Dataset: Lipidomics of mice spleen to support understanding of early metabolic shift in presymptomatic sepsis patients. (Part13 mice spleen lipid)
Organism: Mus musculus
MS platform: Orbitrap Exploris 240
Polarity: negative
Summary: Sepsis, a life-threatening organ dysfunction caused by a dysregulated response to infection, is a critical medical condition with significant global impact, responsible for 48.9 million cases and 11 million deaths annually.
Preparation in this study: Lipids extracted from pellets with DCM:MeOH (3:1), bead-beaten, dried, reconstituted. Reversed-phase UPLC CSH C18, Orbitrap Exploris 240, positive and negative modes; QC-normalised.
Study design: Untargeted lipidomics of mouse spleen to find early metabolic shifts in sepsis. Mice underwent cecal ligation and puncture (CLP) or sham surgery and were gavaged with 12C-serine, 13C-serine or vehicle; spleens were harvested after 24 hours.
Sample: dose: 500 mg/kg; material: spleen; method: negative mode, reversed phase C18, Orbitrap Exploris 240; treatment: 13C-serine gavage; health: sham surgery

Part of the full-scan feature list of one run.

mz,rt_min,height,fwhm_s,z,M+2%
1031.186,13.31,1.0e6,5,1,48
949.163,13.31,5.7e5,7,1,87
972.189,13.31,5.6e5,3,-,-
1100.091,13.31,3.7e5,5,-,-
493.242,13.31,2.7e5,12,-,-
288.936,13.31,2.5e5,20,-,-
1292.168,13.32,6.8e5,12,1,66
770.570,13.32,6.5e5,4,1,-
842.628,13.32,4.5e5,4,1,-
1084.187,13.32,4.4e5,5,-,-
869.647,13.32,2.9e5,4,1,-
920.643,13.32,2.6e5,4,1,-
1077.184,13.32,1.8e5,4,-,-
1311.071,13.32,1.6e5,4,-,-
1133.230,13.32,1.6e5,5,1,-
219.846,13.33,2.5e5,16,-,-
868.642,13.33,1.5e5,5,-,-
804.591,13.34,2.6e5,5,1,38
210.950,13.34,2.0e5,18,-,-
256.955,13.34,1.9e5,14,-,-
688.587,13.35,4.1e5,3,-,-
504.134,13.35,1.6e5,7,-,-
1238.162,13.36,4.1e5,17,-,-
310.931,13.36,3.1e5,22,-,-
508.876,13.36,1.7e5,8,-,-
1242.168,13.36,1.7e5,10,-,-
1155.185,13.37,8.1e5,16,1,-
1234.192,13.37,4.5e5,12,-,-
1250.105,13.37,4.3e5,7,1,-
1236.149,13.37,4.2e5,10,-,-
817.156,13.37,3.2e5,3,-,-
1244.074,13.37,3.0e5,12,-,-
818.157,13.37,2.9e5,5,-,-
1160.162,13.37,2.4e5,12,-,-
1303.042,13.37,2.3e5,5,-,-
796.585,13.37,2.1e5,3,-,-
1302.042,13.37,1.6e5,6,-,-
1121.208,13.38,7.8e5,7,-,-
609.557,13.38,5.6e5,6,1,-
1252.103,13.38,4.9e5,9,1,80
1098.206,13.38,3.1e5,4,-,-
1240.076,13.38,3.0e5,6,1,-
1115.058,13.38,2.6e5,9,1,94
1132.136,13.38,2.6e5,14,1,-
1162.134,13.38,1.7e5,5,1,-
599.529,13.38,1.6e5,6,-,-
1160.054,13.39,1.3e6,5,1,-
1161.218,13.39,1.1e6,4,1,-
1180.201,13.39,9.0e5,11,1,-
1242.075,13.39,4.4e5,5,-,-
235.926,13.39,4.3e5,21,-,-
1310.071,13.39,2.9e5,8,-,-
1100.195,13.39,2.8e5,6,-,-
1118.131,13.39,2.1e5,5,-,-
1260.137,13.39,1.7e5,7,-,-
860.600,13.39,1.6e5,4,-,-
792.611,13.40,1.0e6,5,1,-
1152.021,13.40,8.0e5,5,1,67
1094.150,13.40,5.4e5,5,1,39
1150.024,13.40,4.4e5,5,1,-
1097.160,13.40,3.6e5,5,-,-
843.659,13.40,3.1e5,4,-,-
201.071,13.40,3.1e5,5,-,-
1027.302,13.40,2.8e5,4,-,-
976.520,13.40,2.4e5,3,-,-
1262.132,13.40,2.3e5,5,-,-
1100.164,13.40,2.1e5,4,-,-
205.840,13.40,1.9e5,7,-,-
1043.182,13.40,1.8e5,10,-,-
802.575,13.42,1.1e6,3,1,-
846.562,13.42,1.0e6,4,1,-
1170.084,13.42,8.0e5,5,1,105
953.125,13.42,6.4e5,5,1,91
1098.160,13.42,4.0e5,5,-,-
1122.205,13.42,2.9e5,5,-,-
828.591,13.42,2.4e5,3,-,-
1174.193,13.42,2.2e5,7,-,-
1140.074,13.42,2.2e5,5,-,-
1131.134,13.42,2.2e5,6,-,-
1219.132,13.42,2.2e5,8,-,-
343.995,13.42,2.0e5,9,-,-
231.932,13.42,1.8e5,13,-,-
914.550,13.43,4.3e5,4,-,-
1182.200,13.43,3.2e5,16,-,-
908.532,13.43,3.2e5,3,-,-
1216.147,13.43,2.6e5,3,-,-
221.843,13.43,2.1e5,13,-,-
1177.095,13.43,1.9e5,7,-,-
870.562,13.43,1.7e5,3,-,-
1019.221,13.44,9.5e5,3,-,-
743.139,13.44,6.7e5,4,1,50
1022.219,13.44,4.6e5,3,-,-
808.586,13.44,1.9e5,3,-,-
299.002,13.44,1.7e5,14,-,-
995.259,13.45,1.2e6,3,1,82
221.025,13.45,2.9e5,19,-,-
910.655,13.45,2.6e5,3,-,-
1178.777,13.45,2.5e5,3,-,-
1311.072,13.45,1.9e5,4,-,-
692.340,13.47,5.9e5,3,-,-
818.628,13.47,3.4e5,10,1,-
1125.174,13.48,3.7e5,5,1,94
1313.070,13.48,2.1e5,12,-,-
1024.177,13.49,9.8e5,5,-,-
1037.195,13.49,8.7e5,4,-,-
1204.100,13.49,7.4e5,3,1,-
1215.135,13.49,6.9e5,4,1,69
1057.090,13.49,5.1e5,5,1,40
1056.091,13.49,3.7e5,8,-,-
1185.179,13.49,3.7e5,3,1,89
1243.074,13.49,3.4e5,5,-,-
1097.203,13.49,3.1e5,5,-,-
1116.058,13.49,2.1e5,3,-,-
1038.197,13.50,1.1e6,3,1,44
1206.099,13.50,8.3e5,3,1,59
1103.164,13.50,4.1e5,6,-,-
1102.168,13.50,3.7e5,5,-,-
1117.140,13.50,3.4e5,6,-,-
702.544,13.50,2.9e5,5,-,-
1055.091,13.50,2.9e5,6,-,-
1183.200,13.50,2.7e5,3,-,-
1042.190,13.51,1.8e5,6,-,-
1056.163,13.51,1.7e5,5,-,-
514.893,13.51,1.6e5,5,-,-
780.590,13.52,1.4e6,5,1,-
1267.228,13.52,5.6e5,4,1,-
1214.154,13.52,4.3e5,21,-,-
868.644,13.52,4.0e5,5,1,-
894.658,13.52,3.5e5,5,-,-
378.918,13.52,3.2e5,21,-,-
248.961,13.52,2.5e5,20,-,-
849.111,13.52,2.0e5,3,-,-
1042.120,13.54,1.3e6,3,1,49
1032.092,13.54,1.3e6,3,1,55
1041.124,13.54,1.1e6,3,-,-
1040.122,13.54,1.0e6,3,-,-
1031.094,13.54,8.5e5,3,-,-
833.188,13.54,8.1e5,3,1,78
952.179,13.54,6.4e5,5,-,-
1265.228,13.54,5.1e5,5,1,-
1050.151,13.54,4.4e5,3,1,-
596.120,13.54,4.4e5,3,-,-
964.211,13.54,3.8e5,3,-,-
639.128,13.54,3.4e5,3,-,-
1312.071,13.54,3.1e5,13,-,-
521.083,13.54,2.4e5,3,-,-
1278.102,13.55,3.7e5,3,-,-
1120.142,13.56,1.5e6,3,1,54
1119.144,13.56,9.4e5,3,-,-
796.547,13.56,2.8e5,3,-,-
1128.176,13.57,7.5e5,3,1,-
1039.203,13.57,7.3e5,3,-,-
950.165,13.57,5.8e5,3,-,-
949.162,13.57,5.5e5,3,-,-
1109.121,13.57,5.0e5,3,-,-
921.150,13.58,8.5e5,3,1,71
1071.166,13.59,1.2e6,4,1,72
804.591,13.60,1.0e6,4,1,-
1222.183,13.60,8.7e5,4,1,-
987.632,13.60,8.5e5,5,1,-
935.111,13.60,6.7e5,6,-,-
936.111,13.60,6.5e5,7,-,-
937.110,13.60,6.5e5,6,-,-
1221.184,13.60,4.6e5,6,-,-
1326.193,13.60,4.4e5,9,-,-
1235.138,13.60,4.4e5,7,-,-
227.493,13.60,3.8e5,6,-,-
567.089,13.60,3.7e5,6,-,-
847.645,13.61,9.3e5,5,1,53
993.649,13.61,9.3e5,5,1,-
203.074,13.61,9.0e5,6,-,-
877.213,13.61,8.7e5,3,-,-
822.601,13.61,8.2e5,4,1,-
1061.639,13.61,5.0e5,4,-,-
915.632,13.62,5.7e5,5,-,-
1131.132,13.62,5.6e5,3,1,84
874.666,13.62,5.4e5,5,-,-
1016.726,13.62,5.1e5,4,-,-
201.071,13.62,4.7e5,6,-,-
1327.192,13.63,5.1e5,7,-,-
1055.620,13.63,5.1e5,5,-,-
639.127,13.63,4.1e5,4,-,-
1272.206,13.64,1.4e6,6,1,99
899.646,13.64,7.9e5,4,-,-
789.143,13.64,4.5e5,2,-,-
938.108,13.64,4.3e5,3,-,-
833.189,13.64,4.0e5,4,-,-
640.129,13.64,3.1e5,3,-,-
1097.201,13.65,1.4e6,8,1,-
1257.146,13.65,5.7e5,7,1,-
1010.130,13.65,5.3e5,7,-,-
909.227,13.65,5.0e5,3,-,-
1009.130,13.65,4.4e5,11,-,-
890.199,13.65,3.2e5,3,-,-
977.232,13.65,3.1e5,2,-,-
491.359,13.65,2.0e5,16,-,-
1151.188,13.66,1.5e6,5,1,-
1262.179,13.66,1.4e6,8,1,-
1252.148,13.66,7.2e5,7,1,-
730.573,13.66,4.5e5,8,1,-
860.637,13.66,4.5e5,6,1,-
1215.149,13.66,3.5e5,6,1,-
1328.197,13.66,3.0e5,14,-,-
1271.220,13.66,1.7e5,4,-,-
372.901,13.66,1.7e5,3,-,-
1102.269,13.66,1.5e5,3,-,-
1254.147,13.68,1.3e6,10,1,62
1227.218,13.68,3.2e5,5,-,-
1184.197,13.68,3.0e5,3,1,57
461.116,13.68,2.8e5,3,-,-
1159.238,13.69,8.6e5,3,1,-
1289.173,13.69,6.3e5,7,-,-
1164.211,13.69,4.6e5,5,-,-
1293.170,13.69,3.1e5,6,1,-
1214.153,13.69,2.7e5,6,-,-
1211.154,13.69,2.5e5,6,1,-
886.653,13.69,2.2e5,6,1,-
738.369,13.69,1.7e5,3,-,-
1278.100,13.70,1.4e6,7,1,91
1277.098,13.70,1.1e6,6,-,-
1239.169,13.70,2.5e5,4,-,-
210.950,13.70,1.8e5,13,-,-
1131.260,13.70,1.7e5,4,-,-
780.591,13.72,7.3e5,5,1,12
754.575,13.72,3.3e5,5,1,-
219.845,13.72,2.0e5,5,-,-
1241.169,13.72,1.7e5,3,-,-
848.578,13.72,1.5e5,3,-,-
1260.136,13.72,1.5e5,5,-,-
769.622,13.73,2.2e5,4,1,-
1251.068,13.73,1.9e5,5,1,105
1371.151,13.73,1.9e5,7,1,-
1076.116,13.74,9.8e5,3,1,62
1065.222,13.74,7.3e5,4,1,90
1074.115,13.74,6.0e5,3,1,-
1207.057,13.74,4.7e5,3,1,47
1084.148,13.74,4.4e5,4,-,-
1205.057,13.74,4.0e5,3,1,-
1297.107,13.74,3.7e5,3,1,40
1296.110,13.74,2.8e5,6,-,-
1066.087,13.74,2.7e5,3,-,-
936.668,13.74,2.4e5,3,1,-
1068.087,13.74,2.4e5,3,1,-
1450.967,13.74,1.7e5,5,1,-
1441.074,13.75,2.4e5,3,-,-
1086.218,13.75,2.3e5,6,1,-
1085.218,13.75,2.0e5,8,-,-
661.109,13.76,4.2e5,4,1,52
964.210,13.76,3.8e5,5,-,-
339.200,13.76,2.5e5,16,-,-
1242.075,13.76,1.9e5,5,1,92
997.123,13.76,1.7e5,4,-,-
995.126,13.76,1.7e5,3,-,-
1337.066,13.76,1.5e5,10,-,-
1040.122,13.77,1.1e6,4,1,88
521.083,13.77,6.8e5,5,-,-
1050.151,13.77,6.0e5,4,1,89
978.231,13.77,6.0e5,4,1,44
861.184,13.77,5.7e5,4,1,57
1032.091,13.77,4.7e5,4,1,63
1191.096,13.77,4.4e5,4,1,81
1181.207,13.77,4.3e5,4,1,-
1030.092,13.77,3.8e5,4,1,-
1072.168,13.77,3.7e5,4,-,-
1430.119,13.77,3.3e5,12,1,-
715.573,13.77,2.4e5,3,-,-
1250.108,13.77,2.3e5,7,1,-
833.188,13.77,2.2e5,2,1,-
910.653,13.77,1.8e5,3,-,-
1390.003,13.79,7.2e5,7,1,-
977.231,13.79,5.8e5,5,-,-
1073.167,13.79,4.2e5,5,1,-
522.083,13.79,3.8e5,3,1,-
1389.004,13.79,3.1e5,8,-,-
1338.066,13.79,3.0e5,6,1,61
1393.001,13.79,2.9e5,8,-,-
1399.034,13.79,2.8e5,8,-,-
879.125,13.79,2.7e5,4,1,-
1205.095,13.79,2.6e5,3,-,-
1174.197,13.79,2.3e5,4,-,-
440.888,13.79,2.2e5,16,-,-
1204.096,13.79,1.8e5,3,-,-
235.926,13.80,4.1e5,16,-,-
1166.077,13.80,1.7e5,5,-,-
949.163,13.81,1.3e6,6,-,-
950.164,13.81,1.2e6,5,1,53
1174.110,13.81,3.6e5,3,1,77
1077.188,13.81,3.2e5,6,1,-
221.025,13.81,2.4e5,16,-,-
1075.188,13.81,2.3e5,5,1,-
1184.131,13.81,1.5e5,5,-,-
1039.216,13.82,8.8e5,6,1,101
1324.106,13.82,4.2e5,4,1,81
654.560,13.82,2.2e5,3,-,-
756.590,13.82,1.7e5,6,-,-
638.573,13.83,1.3e6,4,1,13
664.589,13.83,6.7e5,4,1,-
655.563,13.83,4.5e5,3,-,-
772.586,13.83,4.4e5,5,1,-
628.544,13.83,3.8e5,4,1,32
1323.106,13.83,3.0e5,6,-,-
1145.089,13.84,1.0e6,5,1,96
1103.251,13.84,1.0e6,3,1,31
1101.254,13.84,9.1e5,3,1,-
1173.226,13.84,7.3e5,3,1,-
567.088,13.84,6.2e5,4,-,-
1392.002,13.84,4.3e5,8,-,-
805.104,13.84,4.2e5,4,-,-
1090.125,13.84,4.0e5,7,-,-
1388.005,13.84,3.0e5,7,-,-
1126.211,13.84,2.5e5,3,1,-
569.086,13.84,2.4e5,3,-,-
1144.133,13.84,2.4e5,4,-,-
1123.234,13.84,2.2e5,5,-,-
706.560,13.84,1.8e5,3,-,-
790.145,13.84,1.5e5,7,-,-
1329.037,13.84,1.5e5,5,1,96
859.690,13.85,1.1e6,5,1,19
871.662,13.85,9.1e5,4,1,24
461.116,13.85,7.4e5,4,1,-
893.155,13.85,4.9e5,3,1,52
803.106,13.85,4.8e5,4,-,-
990.647,13.85,4.8e5,4,1,-
1009.131,13.85,4.4e5,4,1,-
1379.107,13.85,4.2e5,5,1,-
1037.233,13.85,4.0e5,3,1,-
1400.033,13.85,3.3e5,5,1,67
1114.226,13.85,3.2e5,4,-,-
1056.048,13.85,3.1e5,4,1,45
912.626,13.85,2.6e5,3,-,-
927.677,13.85,2.4e5,5,1,-
984.629,13.85,2.2e5,3,1,-
1125.210,13.85,2.1e5,5,-,-
953.590,13.85,2.0e5,3,1,-
939.645,13.85,1.9e5,3,-,-
1393.999,13.85,1.7e5,7,-,-
1058.635,13.85,1.7e5,3,-,-
1321.140,13.85,1.6e5,4,1,-
1475.125,13.85,1.6e5,7,1,-
1248.220,13.86,7.9e5,5,1,80
1247.219,13.86,6.2e5,4,-,-
804.105,13.86,4.3e5,4,-,-
1162.227,13.86,4.0e5,4,-,-
1379.220,13.86,2.6e5,8,-,-
1398.034,13.86,1.9e5,7,-,-
493.242,13.86,1.5e5,13,-,-
818.628,13.87,9.1e5,4,1,38
1263.138,13.87,8.0e5,10,1,-
896.643,13.87,7.3e5,4,1,17
527.447,13.87,3.4e5,4,-,-
1268.138,13.87,2.4e5,4,-,-
1432.119,13.87,1.8e5,10,-,-
1154.184,13.88,7.3e5,10,-,-
1303.210,13.88,2.7e5,5,-,-
1214.132,13.88,2.2e5,3,1,-
1305.212,13.88,2.1e5,3,1,-
964.631,13.88,2.0e5,3,1,-
1207.062,13.88,1.8e5,5,-,-
1383.873,13.88,1.6e5,3,1,-
1302.204,13.88,1.6e5,13,-,-
707.594,13.89,1.4e6,3,1,-
1268.228,13.89,8.9e5,10,1,-
758.591,13.89,7.2e5,3,-,-
1380.220,13.89,3.2e5,8,1,68
833.675,13.89,2.7e5,4,-,-
1372.164,13.90,2.2e5,3,-,-
1326.174,13.91,1.4e6,6,1,-
1339.195,13.91,1.4e6,7,-,-
1336.197,13.91,1.2e6,7,-,-
1428.118,13.91,4.6e5,8,-,-
1427.119,13.91,2.8e5,17,-,-
791.143,13.93,9.9e5,3,-,-
203.074,13.93,8.8e5,3,-,-
664.588,13.93,7.4e5,3,-,-
1341.191,13.93,6.4e5,7,1,-
816.179,13.93,6.1e5,3,1,-
378.918,13.93,5.7e5,68,-,-
804.106,13.93,4.5e5,4,-,-
1364.142,13.93,4.4e5,5,1,-
325.184,13.93,4.3e5,450,-,-
446.905,13.93,3.5e5,6,-,-
1028.234,13.93,3.1e5,3,-,-
1073.166,13.93,2.9e5,6,-,-
951.234,13.94,1.4e6,3,1,92
1273.304,13.94,1.2e6,4,1,104
1011.199,13.94,1.1e6,6,1,61
298.047,13.94,1.1e6,4,-,-
1347.229,13.94,1.0e6,5,1,42
299.044,13.94,8.9e5,3,-,-
201.071,13.94,5.2e5,4,-,-
803.105,13.94,5.2e5,5,-,-
1388.167,13.94,4.7e5,6,1,-
227.495,13.94,4.4e5,3,-,-
1183.197,13.94,3.1e5,6,-,-
644.850,13.94,2.5e5,7,-,-
1208.063,13.94,2.4e5,9,-,-
231.932,13.94,2.1e5,22,-,-
312.172,13.94,1.8e5,10,-,-
1338.194,13.95,1.4e6,7,-,-
521.082,13.95,1.4e6,4,1,41
